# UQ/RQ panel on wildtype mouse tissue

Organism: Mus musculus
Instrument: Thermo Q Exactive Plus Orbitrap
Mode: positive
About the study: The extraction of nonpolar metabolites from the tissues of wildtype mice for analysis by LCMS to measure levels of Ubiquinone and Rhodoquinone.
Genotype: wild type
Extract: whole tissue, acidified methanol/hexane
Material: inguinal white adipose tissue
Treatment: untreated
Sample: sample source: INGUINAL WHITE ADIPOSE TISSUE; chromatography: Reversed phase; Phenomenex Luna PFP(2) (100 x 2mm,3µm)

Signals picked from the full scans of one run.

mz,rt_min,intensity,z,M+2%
659.5,8.61,1.4e4,-,-
888.7,8.61,1.4e4,-,-
817.6,8.61,1.1e4,-,-
656.5,8.61,1.1e4,-,-
696.6,8.61,2.7e4,1,-
900.8,8.61,1.3e4,-,-
610.6,8.61,2.5e4,-,-
857.7,8.62,2.5e4,-,-
628.5,8.62,2.0e4,-,-
877.7,8.62,1.8e4,-,-
730.5,8.62,1.3e4,-,-
743.5,8.62,1.1e4,-,-
817.6,8.62,1.1e4,-,-
796.6,8.62,9.5e3,-,-
699.5,8.62,8.8e3,-,-
668.6,8.63,3.1e4,-,-
600.5,8.63,2.0e4,-,-
638.6,8.63,1.8e4,1,-
817.5,8.63,1.1e4,1,-
662.7,8.63,9.8e3,-,-
815.6,8.64,1.4e4,-,-
943.7,8.64,2.3e4,-,-
658.5,8.64,2.0e4,-,-
843.7,8.64,1.8e4,1,-
657.5,8.64,1.7e4,-,-
771.6,8.64,1.5e4,-,-
874.8,8.64,1.3e4,-,-
807.6,8.64,1.2e4,-,-
956.7,8.64,9.8e3,-,-
960.7,8.64,8.8e3,-,-
962.7,8.65,1.2e4,-,-
628.5,8.65,2.4e4,-,-
888.7,8.65,1.8e4,-,-
829.6,8.65,1.5e4,-,-
743.5,8.65,1.1e4,-,-
857.7,8.65,3.0e4,-,-
879.8,8.65,2.1e4,-,-
638.6,8.65,2.1e4,-,-
688.5,8.65,2.0e4,-,-
657.5,8.65,1.7e4,-,-
659.5,8.65,1.6e4,-,-
601.5,8.65,1.6e4,-,-
731.5,8.65,1.6e4,-,-
757.6,8.65,1.6e4,-,-
781.6,8.65,1.1e4,-,-
848.6,8.65,1.1e4,-,-
611.6,8.65,1.0e4,-,-
966.7,8.65,1.0e4,-,-
699.5,8.65,8.9e3,-,-
975.7,8.65,8.6e3,-,-
877.7,8.66,1.9e4,-,-
698.7,8.66,1.0e4,-,-
862.8,8.66,8.6e3,-,-
700.6,8.66,1.1e4,-,-
696.7,8.66,2.6e4,1,-
773.6,8.66,2.0e4,-,-
661.5,8.66,1.4e4,-,-
735.5,8.66,1.2e4,-,-
656.5,8.66,1.2e4,-,-
768.6,8.66,9.9e3,-,-
857.7,8.66,2.8e4,-,-
610.6,8.66,2.5e4,-,-
687.4,8.66,1.5e4,-,-
873.7,8.66,1.2e4,-,-
646.5,8.66,9.6e3,-,-
684.4,8.66,9.4e3,-,-
766.5,8.67,1.9e4,-,-
659.5,8.67,1.3e4,-,-
784.6,8.67,1.2e4,-,-
714.5,8.67,1.2e4,-,-
634.5,8.67,3.9e4,-,-
900.8,8.67,1.7e4,-,-
829.6,8.67,1.5e4,-,-
790.6,8.67,1.1e4,-,-
668.6,8.67,3.1e4,-,-
757.6,8.67,2.0e4,-,-
878.7,8.67,1.5e4,-,-
730.6,8.67,1.5e4,-,-
769.6,8.67,1.4e4,-,-
743.6,8.67,1.2e4,-,-
852.7,8.67,1.1e4,-,-
862.6,8.67,1.1e4,-,-
875.7,8.67,9.8e3,-,-
972.7,8.67,9.7e3,-,-
857.7,8.68,3.1e4,-,-
787.6,8.68,2.7e4,-,-
672.5,8.68,1.9e4,-,-
755.6,8.68,1.8e4,-,-
659.5,8.68,1.6e4,-,-
844.7,8.68,1.1e4,-,-
667.6,8.68,9.2e3,-,-
771.6,8.68,1.3e4,-,-
628.5,8.69,2.3e4,-,-
613.6,8.69,2.3e4,-,-
843.7,8.69,1.8e4,-,-
601.5,8.69,1.8e4,-,-
774.6,8.69,1.6e4,-,-
817.6,8.69,1.4e4,-,-
626.6,8.69,1.3e4,-,-
684.4,8.69,1.2e4,-,-
